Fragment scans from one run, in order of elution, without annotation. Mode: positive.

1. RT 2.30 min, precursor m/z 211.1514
183.152 / 100 | 154.076 / 51 |
138.131 / 42 | 86.097 / 40 |
166.124 / 35 | 194.119 / 30 |
139.129 / 30 | 155.129 / 22 |
126.124 / 21 | 153.063 / 18 |
167.152 / 18 | 127.085 / 18 |
70.068 / 16 | 98.061 / 16 |
114.092 / 16 | 184.153 / 15 |
156.166 / 14 | 168.135 / 14 |
87.100 / 11 | 110.083 / 8

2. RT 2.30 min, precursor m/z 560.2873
245.116 / 100 | 169.098 / 23 |
141.104 / 14 | 246.120 / 9 |
217.132 / 6 | 316.169 / 6 |
392.181 / 6 | 120.082 / 4 |
170.100 / 4 | 70.067 / 3 |
298.155 / 3 | 288.171 / 2 |
360.189 / 2 | 393.183 / 2 |
218.138 / 2 | 489.238 / 2 |
263.140 / 1 | 413.222 / 1 |
227.104 / 1 | 247.111 / 1 |
317.169 / 1 | 148.056 / 1

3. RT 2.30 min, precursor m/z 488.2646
244.130 / 100 | 341.182 / 59 |
217.135 / 48 | 120.083 / 35 |
245.128 / 30 | 147.076 / 17 |
342.185 / 15 | 211.145 / 12 |
233.125 / 8 | 218.137 / 8 |
227.111 / 8 | 324.153 / 6 |
70.068 / 6 | 130.054 / 6 |
279.138 / 6 | 126.060 / 5 |
261.110 / 5 | 155.087 / 4 |
183.123 / 4 | 376.166 / 4 |
263.155 / 4 | 195.112 / 4

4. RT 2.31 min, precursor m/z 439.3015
229.155 / 100 | 211.148 / 87 |
213.122 / 74 | 183.151 / 58 |
326.210 / 47 | 217.119 / 25 |
86.097 / 22 | 167.118 / 18 |
70.067 / 17 | 116.068 / 12 |
327.213 / 12 | 226.153 / 12 |
244.161 / 11 | 214.125 / 11 |
155.116 / 10 | 212.143 / 9 |
110.070 / 8 | 314.691 / 8 |
395.756 / 8 | 263.139 / 8 |
373.236 / 8 | 137.104 / 8

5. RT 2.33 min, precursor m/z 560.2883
245.117 / 100 | 169.099 / 23 |
141.104 / 12 | 246.121 / 9 |
392.182 / 7 | 316.168 / 7 |
120.085 / 7 | 217.137 / 7 |
70.067 / 5 | 360.191 / 4 |
263.141 / 4 | 170.101 / 3 |
489.231 / 3 | 298.157 / 2 |
247.115 / 2 | 148.059 / 1 |
213.086 / 1 | 317.182 / 1 |
393.190 / 1 | 229.159 / 1 |
288.172 / 1 | 342.189 / 1

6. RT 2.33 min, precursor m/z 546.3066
233.131 / 100 | 261.126 / 67 |
279.142 / 17 | 376.189 / 15 |
234.135 / 9 | 136.078 / 9 |
116.072 / 7 | 268.172 / 6 |
262.129 / 6 | 143.119 / 5 |
245.117 / 4 | 226.130 / 4 |
235.136 / 3 | 341.188 / 2 |
444.453 / 2 | 213.118 / 2 |
263.139 / 2 | 357.209 / 2 |
172.109 / 2 | 70.068 / 2 |
377.188 / 2 | 187.102 / 2

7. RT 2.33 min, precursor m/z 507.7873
217.119 / 100 | 345.161 / 33 |
363.181 / 33 | 346.144 / 31 |
314.174 / 29 | 266.121 / 28 |
475.211 / 27 | 218.136 / 26 |
213.125 / 25 | 300.140 / 25 |
328.168 / 24 | 227.121 / 22 |
474.217 / 22 | 110.074 / 20 |
446.216 / 20 | 312.197 / 18 |
236.175 / 17 | 181.100 / 16 |
153.107 / 16 | 263.138 / 15 |
443.235 / 15 | 235.118 / 14

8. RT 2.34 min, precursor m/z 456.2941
226.121 / 100 | 242.150 / 81 |
357.213 / 76 | 340.188 / 39 |
243.139 / 35 | 197.130 / 34 |
260.160 / 24 | 115.090 / 21 |
169.135 / 18 | 198.123 / 17 |
244.139 / 17 | 229.157 / 13 |
225.120 / 11 | 325.186 / 10 |
358.222 / 10 | 84.046 / 9 |
359.220 / 9 | 263.142 / 8 |
101.071 / 7 | 343.204 / 7 |
227.124 / 6 | 209.088 / 6

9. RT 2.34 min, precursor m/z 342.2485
229.157 / 100 | 70.067 / 20 |
86.098 / 14 | 230.157 / 13 |
183.151 / 5 | 210.078 / 5 |
172.193 / 5 | 211.091 / 4 |
184.145 / 3 | 239.146 / 3 |
201.144 / 3 | 199.187 / 3 |
169.137 / 3 | 140.143 / 3 |
98.066 / 3 | 69.069 / 2 |
120.087 / 2 | 136.084 / 2 |
246.135 / 2 | 271.119 / 2 |
180.119 / 2 | 145.053 / 2

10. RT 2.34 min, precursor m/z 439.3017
211.147 / 100 | 326.209 / 96 |
183.152 / 93 | 229.156 / 85 |
70.068 / 23 | 213.120 / 21 |
195.111 / 19 | 327.214 / 16 |
306.123 / 12 | 215.127 / 11 |
98.060 / 11 | 147.109 / 11 |
132.120 / 10 | 196.141 / 10 |
116.075 / 10 | 185.166 / 10 |
280.145 / 10 | 120.078 / 9 |
86.097 / 9 | 110.070 / 8 |
153.146 / 8 | 155.124 / 8

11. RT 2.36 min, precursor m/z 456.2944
226.119 / 100 | 357.214 / 69 |
198.128 / 47 | 197.131 / 41 |
243.136 / 35 | 169.133 / 34 |
242.153 / 34 | 358.215 / 25 |
260.165 / 24 | 227.121 / 15 |
244.137 / 13 | 340.193 / 12 |
308.167 / 10 | 115.090 / 9 |
360.198 / 9 | 215.139 / 7 |
298.168 / 6 | 189.082 / 6 |
229.148 / 6 | 183.152 / 6 |
342.190 / 6 | 116.068 / 6

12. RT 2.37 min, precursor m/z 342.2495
229.157 / 100 | 230.165 / 16 |
86.099 / 11 | 70.066 / 10 |
183.147 / 6 | 110.077 / 6 |
130.091 / 4 | 196.105 / 4 |
120.085 / 4 | 195.102 / 4 |
114.092 / 3 | 116.068 / 3 |
201.081 / 3 | 261.075 / 3 |
157.083 / 3 | 161.030 / 3 |
197.133 / 3 | 181.079 / 3 |
215.082 / 3 | 268.113 / 3 |
117.073 / 3 | 179.124 / 3

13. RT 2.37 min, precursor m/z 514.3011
229.155 / 100 | 230.161 / 13 |
159.079 / 10 | 187.072 / 10 |
70.067 / 6 | 183.147 / 4 |
72.083 / 3 | 241.125 / 3 |
286.144 / 2 | 213.119 / 1 |
251.141 / 1 | 113.073 / 1 |
258.145 / 1 | 243.135 / 1 |
284.123 / 1 | 256.128 / 1 |
142.056 / 1 | 198.129 / 1 |
244.159 / 1 | 328.222 / 1

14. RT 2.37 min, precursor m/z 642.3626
226.120 / 100 | 472.240 / 72 |
355.160 / 41 | 198.126 / 24 |
357.180 / 17 | 115.087 / 11 |
229.128 / 11 | 455.217 / 11 |
183.148 / 9 | 199.124 / 7 |
244.128 / 7 | 213.125 / 7 |
454.222 / 7 | 375.192 / 7 |
527.286 / 7 | 258.113 / 7 |
356.162 / 7 | 396.220 / 7 |
473.230 / 7 | 212.104 / 6 |
308.212 / 6 | 312.163 / 5

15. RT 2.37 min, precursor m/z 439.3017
229.157 / 100 | 326.210 / 68 |
211.146 / 45 | 183.149 / 34 |
327.211 / 19 | 213.123 / 18 |
86.100 / 15 | 116.072 / 13 |
70.063 / 8 | 324.230 / 8 |
212.155 / 6 | 110.066 / 6 |
294.140 / 6 | 82.071 / 6 |
129.097 / 6 | 184.155 / 5 |
236.168 / 5 | 356.112 / 5 |
126.062 / 5 | 311.139 / 5 |
185.167 / 5 | 296.212 / 5

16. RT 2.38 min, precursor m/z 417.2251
155.082 / 100 | 127.089 / 52 |
156.086 / 21 | 70.067 / 19 |
120.082 / 18 | 229.160 / 12 |
244.165 / 11 | 202.111 / 10 |
216.124 / 9 | 217.137 / 8 |
263.152 / 8 | 199.178 / 7 |
284.142 / 7 | 116.075 / 6 |
218.136 / 5 | 251.120 / 5 |
359.149 / 5 | 113.073 / 5 |
144.064 / 5 | 149.056 / 5 |
303.148 / 5 | 245.123 / 4

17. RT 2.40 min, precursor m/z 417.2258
155.083 / 100 | 127.089 / 49 |
70.069 / 14 | 263.142 / 11 |
116.073 / 8 | 120.083 / 8 |
156.087 / 8 | 302.149 / 7 |
217.134 / 7 | 274.154 / 6 |
303.153 / 3 | 331.149 / 3 |
128.091 / 3 | 218.140 / 3 |
285.134 / 3 | 401.164 / 3 |
172.113 / 3 | 245.141 / 3 |
58.058 / 3 | 244.176 / 3 |
145.053 / 2 | 201.120 / 2

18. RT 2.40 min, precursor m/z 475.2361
229.157 / 100 | 171.079 / 23 |
219.081 / 18 | 230.159 / 7 |
183.151 / 6 | 70.068 / 4 |
220.086 / 3 | 104.057 / 3 |
120.085 / 2 | 247.074 / 2 |
153.068 / 2 | 154.051 / 2 |
197.133 / 2 | 172.080 / 2 |
248.071 / 2 | 110.077 / 1 |
132.106 / 1 | 187.049 / 1 |
105.060 / 1 | 361.327 / 1 |
201.101 / 1 | 296.124 / 1

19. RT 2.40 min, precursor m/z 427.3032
215.142 / 100 | 211.146 / 34 |
169.136 / 21 | 185.167 / 17 |
183.150 / 16 | 70.068 / 13 |
197.130 / 13 | 216.145 / 11 |
86.097 / 8 | 186.167 / 6 |
212.150 / 5 | 244.171 / 4 |
213.161 / 4 | 310.213 / 4 |
184.159 / 3 | 242.142 / 2 |
312.194 / 2 | 425.275 / 2 |
126.052 / 2 | 328.228 / 2 |
74.066 / 2 | 171.141 / 2

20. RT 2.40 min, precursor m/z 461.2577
229.156 / 100 | 157.099 / 32 |
263.140 / 26 | 205.103 / 14 |
230.162 / 13 | 169.139 / 10 |
360.198 / 8 | 264.136 / 5 |
197.131 / 4 | 98.062 / 4 |
70.067 / 4 | 198.127 / 4 |
112.079 / 3 | 348.194 / 3 |
171.116 / 3 | 220.122 / 3 |
233.105 / 3 | 72.083 / 2 |
183.181 / 2 | 97.084 / 2 |
147.117 / 2 | 187.092 / 2

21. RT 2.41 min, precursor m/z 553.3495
229.158 / 100 | 212.108 / 44 |
440.254 / 19 | 325.190 / 19 |
309.153 / 17 | 211.146 / 14 |
183.149 / 13 | 267.136 / 10 |
343.199 / 9 | 230.159 / 8 |
308.166 / 8 | 195.081 / 8 |
184.116 / 8 | 326.185 / 6 |
86.098 / 6 | 239.140 / 5 |
70.067 / 5 | 422.241 / 5 |
307.170 / 5 | 244.145 / 4 |
405.219 / 4 | 310.144 / 4

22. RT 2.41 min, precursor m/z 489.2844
233.131 / 100 | 211.144 / 63 |
261.126 / 62 | 183.153 / 47 |
136.077 / 43 | 279.136 / 27 |
263.141 / 19 | 245.132 / 11 |
229.155 / 11 | 376.194 / 9 |
217.131 / 8 | 215.137 / 8 |
234.131 / 8 | 120.082 / 7 |
86.098 / 7 | 374.209 / 7 |
262.126 / 6 | 70.066 / 6 |
212.146 / 6 | 280.133 / 5 |
181.103 / 5 | 201.122 / 5

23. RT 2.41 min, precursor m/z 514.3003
229.157 / 100 | 213.122 / 14 |
217.142 / 12 | 243.145 / 12 |
440.252 / 11 | 173.098 / 10 |
147.075 / 10 | 239.138 / 8 |
325.191 / 7 | 222.112 / 7 |
197.119 / 7 | 290.133 / 6 |
358.196 / 6 | 299.137 / 6 |
315.178 / 6 | 199.143 / 6 |
253.094 / 6 | 308.156 / 6 |
298.179 / 6 | 303.108 / 6 |
467.261 / 6 | 172.151 / 5

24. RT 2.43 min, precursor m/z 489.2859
233.130 / 100 | 211.146 / 75 |
183.149 / 63 | 261.125 / 53 |
136.076 / 46 | 279.139 / 34 |
376.192 / 15 | 234.133 / 15 |
116.074 / 14 | 263.141 / 12 |
70.067 / 11 | 374.207 / 8 |
280.136 / 8 | 212.146 / 7 |
262.122 / 7 | 201.122 / 6 |
98.060 / 6 | 126.059 / 5 |
229.155 / 5 | 86.098 / 5 |
217.132 / 5 | 245.129 / 5

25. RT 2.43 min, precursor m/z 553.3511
229.157 / 100 | 212.106 / 38 |
325.189 / 20 | 440.250 / 15 |
211.146 / 15 | 309.148 / 15 |
183.151 / 13 | 343.200 / 13 |
230.159 / 9 | 267.138 / 8 |
70.069 / 7 | 326.183 / 6 |
184.113 / 5 | 441.254 / 5 |
264.135 / 5 | 195.078 / 5 |
308.163 / 4 | 167.084 / 4 |
239.142 / 4 | 423.229 / 4 |
310.154 / 4 | 307.179 / 3

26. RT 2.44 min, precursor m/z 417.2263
155.082 / 100 | 127.088 / 42 |
70.068 / 13 | 156.086 / 13 |
274.155 / 13 | 120.085 / 11 |
116.076 / 11 | 217.130 / 10 |
256.149 / 6 | 302.144 / 4 |
153.099 / 4 | 264.154 / 4 |
115.040 / 4 | 137.067 / 4 |
266.146 / 4 | 289.005 / 4 |
286.160 / 4 | 188.067 / 3 |
128.089 / 3 | 197.106 / 3 |
249.034 / 3 | 326.158 / 3

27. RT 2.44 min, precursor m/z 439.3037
229.156 / 100 | 326.209 / 70 |
183.149 / 57 | 211.146 / 53 |
70.068 / 16 | 327.217 / 13 |
230.158 / 11 | 213.127 / 8 |
196.114 / 6 | 116.075 / 5 |
86.097 / 5 | 167.146 / 4 |
342.152 / 4 | 126.054 / 4 |
251.090 / 4 | 195.117 / 3 |
184.147 / 3 | 324.242 / 3 |
241.171 / 3 | 243.184 / 3 |
222.027 / 3 | 381.135 / 3

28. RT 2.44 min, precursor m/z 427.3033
215.140 / 100 | 211.145 / 70 |
169.136 / 41 | 197.131 / 31 |
183.149 / 21 | 116.075 / 13 |
70.068 / 13 | 86.098 / 11 |
212.147 / 7 | 185.169 / 7 |
198.134 / 6 | 310.223 / 6 |
312.199 / 5 | 311.215 / 4 |
170.140 / 4 | 213.157 / 4 |
211.037 / 4 | 216.129 / 4 |
229.153 / 4 | 290.122 / 4 |
390.235 / 4 | 154.149 / 4

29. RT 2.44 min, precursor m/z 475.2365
229.158 / 100 | 171.077 / 45 |
230.160 / 19 | 219.086 / 11 |
159.062 / 8 | 70.068 / 8 |
199.173 / 7 | 307.083 / 7 |
204.111 / 7 | 263.136 / 6 |
125.112 / 6 | 178.055 / 6 |
397.267 / 6 | 200.106 / 6 |
261.127 / 6 | 87.052 / 5 |
153.051 / 5 | 154.039 / 5 |
245.131 / 5 | 256.104 / 5 |
187.141 / 5 | 301.103 / 5

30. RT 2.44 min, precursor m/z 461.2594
263.143 / 100 | 360.195 / 68 |
229.158 / 49 | 197.131 / 29 |
264.144 / 24 | 361.194 / 22 |
157.098 / 17 | 169.134 / 17 |
72.083 / 15 | 70.068 / 13 |
239.090 / 10 | 251.141 / 10 |
342.154 / 9 | 362.200 / 9 |
195.110 / 8 | 98.060 / 7 |
153.138 / 7 | 270.123 / 7 |
198.136 / 6 | 170.137 / 6 |
193.179 / 6 | 349.170 / 6

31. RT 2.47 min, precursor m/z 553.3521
229.157 / 100 | 212.105 / 32 |
325.189 / 16 | 211.146 / 14 |
440.251 / 14 | 309.148 / 13 |
183.151 / 13 | 184.112 / 10 |
230.159 / 9 | 343.199 / 9 |
267.136 / 8 | 326.179 / 6 |
167.085 / 6 | 195.080 / 6 |
308.165 / 5 | 239.141 / 4 |
70.067 / 3 | 441.252 / 3 |
307.176 / 3 | 213.110 / 2 |
310.148 / 2 | 422.234 / 2

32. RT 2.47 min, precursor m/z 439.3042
229.156 / 100 | 326.210 / 69 |
183.151 / 48 | 211.146 / 42 |
230.161 / 14 | 327.212 / 10 |
86.099 / 8 | 70.069 / 7 |
195.112 / 6 | 212.145 / 5 |
126.056 / 3 | 184.151 / 3 |
308.200 / 3 | 98.065 / 3 |
231.160 / 2 | 324.232 / 2 |
328.211 / 2 | 213.127 / 2 |
167.149 / 2 | 197.152 / 2 |
407.315 / 1 | 377.200 / 1

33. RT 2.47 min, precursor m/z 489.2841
245.131 / 100 | 229.155 / 71 |
233.130 / 46 | 136.076 / 41 |
263.140 / 38 | 261.123 / 29 |
211.144 / 26 | 183.148 / 24 |
246.130 / 21 | 116.072 / 17 |
217.128 / 16 | 279.138 / 14 |
230.156 / 13 | 374.212 / 12 |
120.082 / 10 | 376.188 / 9 |
262.125 / 9 | 166.095 / 8 |
70.071 / 7 | 201.128 / 7 |
244.134 / 7 | 215.125 / 6

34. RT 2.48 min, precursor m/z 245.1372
154.075 / 100 | 120.082 / 45 |
153.067 / 38 | 172.109 / 28 |
217.134 / 23 | 103.057 / 21 |
98.061 / 17 | 155.082 / 14 |
137.065 / 12 | 173.111 / 9 |
70.066 / 6 | 68.055 / 6 |
161.111 / 6 | 115.086 / 5 |
125.074 / 5 | 175.124 / 5 |
99.066 / 5 | 126.071 / 5 |
200.061 / 5 | 131.053 / 5 |
148.077 / 5 | 71.958 / 5

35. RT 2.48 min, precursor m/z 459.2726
263.141 / 100 | 360.195 / 59 |
169.134 / 25 | 229.155 / 15 |
264.146 / 11 | 197.128 / 11 |
167.122 / 9 | 361.195 / 9 |
195.113 / 5 | 362.194 / 5 |
348.192 / 5 | 98.060 / 4 |
166.078 / 3 | 198.130 / 3 |
126.054 / 3 | 382.168 / 2 |
217.134 / 2 | 125.074 / 2 |
211.137 / 2 | 303.119 / 2 |
116.075 / 2 | 155.122 / 2

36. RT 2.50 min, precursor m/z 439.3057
229.156 / 100 | 326.210 / 68 |
183.150 / 28 | 211.145 / 21 |
230.157 / 10 | 70.068 / 9 |
327.211 / 8 | 86.099 / 7 |
98.063 / 5 | 195.113 / 4 |
126.056 / 3 | 213.122 / 3 |
212.151 / 2 | 167.124 / 2 |
328.217 / 2 | 184.153 / 1 |
127.063 / 1

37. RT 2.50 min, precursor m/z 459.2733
263.140 / 100 | 360.192 / 62 |
169.135 / 30 | 197.129 / 29 |
264.141 / 15 | 70.068 / 12 |
361.198 / 11 | 348.187 / 8 |
98.062 / 8 | 229.156 / 8 |
195.109 / 7 | 170.138 / 6 |
167.112 / 4 | 126.056 / 4 |
158.099 / 4 | 234.135 / 4 |
233.092 / 4 | 265.142 / 3 |
251.136 / 3 | 362.203 / 3 |
166.090 / 3 | 413.266 / 3

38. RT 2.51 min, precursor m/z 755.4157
440.249 / 100 | 229.153 / 94 |
212.104 / 91 | 230.158 / 22 |
441.255 / 19 | 316.147 / 18 |
184.108 / 17 | 213.110 / 12 |
167.083 / 11 | 343.200 / 10 |
298.139 / 8 | 326.176 / 7 |
413.202 / 7 | 241.081 / 7 |
357.170 / 7 | 309.154 / 7 |
317.150 / 6 | 344.192 / 6 |
473.244 / 6 | 244.131 / 5 |
288.154 / 5 | 423.218 / 5

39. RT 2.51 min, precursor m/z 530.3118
229.157 / 100 | 217.131 / 31 |
245.133 / 21 | 155.081 / 19 |
191.226 / 17 | 383.231 / 16 |
127.084 / 15 | 286.178 / 14 |
218.142 / 12 | 230.161 / 11 |
70.068 / 10 | 326.213 / 8 |
120.082 / 7 | 528.735 / 7 |
185.097 / 7 | 302.148 / 6 |
316.162 / 6 | 406.132 / 6 |
384.226 / 6 | 375.802 / 6 |
215.138 / 5 | 270.154 / 5

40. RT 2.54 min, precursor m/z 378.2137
229.155 / 100 | 212.102 / 87 |
184.107 / 67 | 167.084 / 40 |
309.144 / 37 | 70.068 / 36 |
86.098 / 30 | 195.077 / 30 |
264.136 / 27 | 125.070 / 26 |
157.063 / 22 | 175.074 / 22 |
183.150 / 22 | 201.122 / 21 |
203.069 / 20 | 122.060 / 16 |
150.054 / 16 | 116.087 / 15 |
168.086 / 14 | 316.147 / 13 |
158.072 / 13 | 300.115 / 12

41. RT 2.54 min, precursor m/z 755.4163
229.156 / 100 | 212.105 / 57 |
440.252 / 56 | 441.253 / 12 |
184.110 / 10 | 230.159 / 9 |
316.153 / 8 | 213.109 / 7 |
309.150 / 6 | 413.204 / 6 |
527.248 / 5 | 167.082 / 5 |
86.097 / 5 | 195.076 / 5 |
343.200 / 5 | 423.224 / 4 |
300.117 / 3 | 183.151 / 3 |
482.234 / 3 | 326.179 / 3 |
264.137 / 3 | 354.168 / 3

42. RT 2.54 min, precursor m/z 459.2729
263.140 / 100 | 360.193 / 70 |
169.135 / 26 | 197.129 / 18 |
70.069 / 15 | 264.146 / 12 |
361.196 / 8 | 348.190 / 7 |
213.125 / 6 | 229.155 / 6 |
195.113 / 6 | 166.090 / 5 |
170.139 / 5 | 217.134 / 4 |
126.057 / 4 | 198.138 / 3 |
215.138 / 3 | 153.138 / 3 |
364.223 / 3 | 251.142 / 3 |
362.197 / 3 | 441.247 / 3

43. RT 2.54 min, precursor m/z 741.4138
512.288 / 100 | 230.114 / 89 |
337.225 / 80 | 484.291 / 69 |
365.222 / 56 | 183.151 / 50 |
217.136 / 35 | 240.168 / 33 |
513.288 / 33 | 252.136 / 26 |
485.290 / 23 | 155.086 / 22 |
399.204 / 22 | 120.083 / 22 |
440.246 / 21 | 302.151 / 21 |
188.145 / 20 | 594.329 / 20 |
338.228 / 19 | 212.110 / 18 |
245.131 / 16 | 284.133 / 14

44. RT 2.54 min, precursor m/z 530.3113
229.158 / 100 | 217.136 / 70 |
155.080 / 52 | 120.084 / 40 |
245.125 / 33 | 230.157 / 20 |
286.173 / 18 | 383.224 / 18 |
127.091 / 17 | 70.066 / 14 |
116.074 / 12 | 183.146 / 10 |
316.167 / 9 | 284.135 / 9 |
252.131 / 9 | 360.188 / 9 |
201.144 / 9 | 393.215 / 9 |
218.139 / 8 | 263.139 / 7 |
443.221 / 7 | 110.070 / 6

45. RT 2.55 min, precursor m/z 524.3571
169.134 / 100 | 197.129 / 84 |
185.165 / 49 | 310.212 / 39 |
312.195 / 32 | 213.157 / 27 |
326.207 / 26 | 198.134 / 22 |
170.136 / 18 | 229.151 / 14 |
116.074 / 13 | 183.151 / 12 |
215.145 / 11 | 70.067 / 10 |
425.273 / 7 | 282.215 / 7 |
199.196 / 6 | 209.141 / 6 |
311.217 / 6 | 87.104 / 5 |
130.055 / 5 | 246.160 / 5

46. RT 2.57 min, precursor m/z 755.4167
229.155 / 100 | 212.104 / 73 |
440.253 / 68 | 441.254 / 20 |
230.153 / 11 | 167.080 / 11 |
184.109 / 10 | 316.155 / 10 |
326.174 / 10 | 413.205 / 9 |
527.263 / 8 | 343.199 / 8 |
482.218 / 6 | 195.080 / 6 |
423.221 / 6 | 264.135 / 5 |
298.134 / 5 | 300.128 / 5 |
213.108 / 5 | 442.257 / 5 |
86.105 / 5 | 196.087 / 4

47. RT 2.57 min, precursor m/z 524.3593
169.136 / 100 | 197.130 / 76 |
213.162 / 35 | 185.167 / 26 |
312.191 / 19 | 310.214 / 11 |
116.072 / 9 | 214.168 / 8 |
215.142 / 6 | 170.137 / 6 |
229.152 / 5 | 186.163 / 5 |
198.132 / 5 | 326.214 / 5 |
313.198 / 5 | 211.149 / 4 |
341.211 / 3 | 70.066 / 3 |
381.292 / 3 | 296.229 / 3 |
425.274 / 3 | 311.227 / 3

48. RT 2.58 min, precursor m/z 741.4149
230.119 / 100 | 512.285 / 80 |
484.297 / 69 | 337.227 / 56 |
513.293 / 55 | 155.087 / 42 |
365.219 / 41 | 268.165 / 41 |
183.155 / 36 | 217.139 / 28 |
399.207 / 27 | 366.215 / 22 |
302.149 / 21 | 252.134 / 21 |
127.092 / 19 | 229.162 / 19 |
240.167 / 18 | 245.134 / 18 |
485.299 / 18 | 284.132 / 17 |
214.092 / 17 | 497.273 / 17

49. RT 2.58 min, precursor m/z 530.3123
229.157 / 100 | 155.085 / 32 |
217.131 / 29 | 127.085 / 17 |
245.130 / 15 | 383.231 / 12 |
302.157 / 12 | 70.068 / 9 |
306.122 / 8 | 120.081 / 8 |
286.172 / 8 | 171.107 / 7 |
284.138 / 7 | 183.149 / 6 |
230.156 / 6 | 337.231 / 6 |
156.084 / 6 | 197.131 / 6 |
143.117 / 5 | 218.140 / 5 |
256.139 / 5 | 447.158 / 4

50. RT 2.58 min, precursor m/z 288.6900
178.135 / 100 | 223.154 / 72 |
110.074 / 58 | 251.153 / 32 |
224.158 / 16 | 179.136 / 13 |
206.128 / 13 | 116.071 / 10 |
70.067 / 10 | 95.064 / 9 |
155.103 / 9 | 150.108 / 8 |
233.147 / 7 | 86.097 / 6 |
159.111 / 6 | 193.126 / 6 |
188.084 / 6 | 208.174 / 6 |
234.122 / 6 | 190.073 / 5 |
222.159 / 5 | 125.109 / 5

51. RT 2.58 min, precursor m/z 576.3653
223.158 / 100 | 211.144 / 86 |
251.150 / 77 | 183.149 / 68 |
110.075 / 35 | 229.152 / 29 |
326.206 / 22 | 178.132 / 16 |
252.155 / 15 | 212.145 / 13 |
461.287 / 11 | 224.159 / 10 |
245.126 / 9 | 197.139 / 9 |
234.113 / 8 | 327.214 / 7 |
138.065 / 7 | 244.099 / 6 |
428.214 / 6 | 439.293 / 6 |
462.292 / 6 | 324.231 / 6

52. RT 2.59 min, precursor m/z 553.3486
326.208 / 100 | 229.157 / 84 |
200.142 / 24 | 230.157 / 8 |
201.128 / 7 | 327.205 / 7 |
325.192 / 7 | 167.117 / 6 |
211.141 / 6 | 195.100 / 5 |
228.127 / 5 | 263.139 / 4 |
344.180 / 4 | 364.216 / 4 |
169.137 / 3 | 188.084 / 3 |
256.134 / 3 | 271.066 / 3 |
86.100 / 3 | 227.108 / 3 |
98.060 / 3 | 213.109 / 3

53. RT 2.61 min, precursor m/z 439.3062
211.147 / 100 | 183.152 / 98 |
229.157 / 33 | 326.211 / 16 |
116.074 / 13 | 86.098 / 12 |
212.150 / 11 | 184.156 / 8 |
70.069 / 8 | 98.061 / 6 |
324.229 / 5 | 126.058 / 5 |
230.158 / 3 | 327.216 / 3 |
255.172 / 2 | 155.157 / 1 |
185.160 / 1 | 325.232 / 1 |
167.150 / 1

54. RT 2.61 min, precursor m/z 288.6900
110.074 / 100 | 223.157 / 91 |
178.136 / 85 | 116.073 / 24 |
224.161 / 21 | 111.077 / 17 |
251.153 / 17 | 179.140 / 14 |
86.097 / 13 | 206.130 / 11 |
93.046 / 10 | 95.061 / 9 |
233.142 / 8 | 161.106 / 7 |
71.067 / 7 | 155.089 / 7 |
112.085 / 5 | 234.122 / 5 |
138.068 / 4 | 147.047 / 4 |
238.141 / 4 | 150.108 / 4

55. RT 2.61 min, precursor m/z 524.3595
169.135 / 100 | 197.129 / 62 |
185.167 / 37 | 213.160 / 37 |
310.213 / 27 | 215.140 / 22 |
229.157 / 17 | 326.209 / 12 |
312.201 / 11 | 120.085 / 10 |
183.149 / 7 | 211.145 / 7 |
311.222 / 7 | 170.143 / 7 |
116.077 / 6 | 198.131 / 6 |
313.202 / 6 | 173.131 / 5 |
186.176 / 5 | 241.151 / 5 |
346.174 / 5 | 425.287 / 5

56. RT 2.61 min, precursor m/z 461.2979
263.143 / 100 | 360.192 / 52 |
169.137 / 38 | 197.131 / 31 |
70.068 / 20 | 264.141 / 17 |
361.195 / 16 | 364.224 / 10 |
98.065 / 10 | 178.143 / 8 |
213.123 / 7 | 326.687 / 6 |
166.095 / 5 | 141.149 / 5 |
265.138 / 5 | 362.191 / 4 |
398.182 / 4 | 365.221 / 4 |
146.006 / 4 | 245.126 / 4 |
310.195 / 4 | 110.070 / 4

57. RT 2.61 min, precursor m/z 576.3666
223.158 / 100 | 251.153 / 83 |
211.145 / 78 | 183.152 / 67 |
326.209 / 33 | 229.158 / 22 |
110.072 / 18 | 224.157 / 15 |
178.136 / 15 | 116.075 / 14 |
327.217 / 11 | 461.288 / 10 |
252.159 / 7 | 138.067 / 7 |
70.074 / 6 | 433.299 / 5 |
230.159 / 5 | 212.152 / 5 |
206.132 / 4 | 324.224 / 4 |
215.106 / 4 | 71.074 / 3

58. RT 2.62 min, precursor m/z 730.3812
244.170 / 100 | 340.133 / 20 |
217.134 / 14 | 226.156 / 13 |
147.114 / 12 | 245.165 / 10 |
488.288 / 10 | 459.210 / 6 |
167.086 / 5 | 391.237 / 4 |
129.104 / 4 | 218.141 / 3 |
489.291 / 3 | 215.082 / 3 |
341.130 / 3 | 70.069 / 3 |
243.080 / 2 | 487.204 / 2 |
257.106 / 2 | 148.116 / 2 |
168.094 / 2 | 312.134 / 1

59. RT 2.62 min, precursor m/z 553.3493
326.211 / 100 | 229.156 / 87 |
200.141 / 17 | 327.212 / 13 |
230.151 / 11 | 183.153 / 9 |
360.189 / 8 | 70.066 / 7 |
86.103 / 7 | 266.146 / 6 |
213.133 / 6 | 211.139 / 5 |
244.137 / 5 | 201.126 / 4 |
247.129 / 4 | 178.055 / 4 |
359.221 / 4 | 380.127 / 4 |
110.070 / 4 | 98.066 / 4 |
308.167 / 4 | 215.157 / 4

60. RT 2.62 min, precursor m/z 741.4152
230.117 / 100 | 512.288 / 85 |
337.224 / 57 | 484.290 / 46 |
183.149 / 44 | 302.158 / 36 |
155.087 / 29 | 217.134 / 29 |
365.225 / 25 | 594.330 / 25 |
252.136 / 21 | 268.167 / 18 |
120.078 / 18 | 245.129 / 17 |
229.158 / 14 | 513.287 / 14 |
284.136 / 12 | 240.172 / 11 |
366.215 / 11 | 440.282 / 11 |
326.209 / 10 | 415.235 / 10

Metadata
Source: Pseudomonas aeruginosa
Instrument: microTOF LC
Study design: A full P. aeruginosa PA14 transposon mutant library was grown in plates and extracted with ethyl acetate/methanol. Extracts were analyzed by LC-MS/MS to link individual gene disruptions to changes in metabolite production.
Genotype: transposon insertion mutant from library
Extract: ethyl acetate/methanol
Strain: PA14
Study: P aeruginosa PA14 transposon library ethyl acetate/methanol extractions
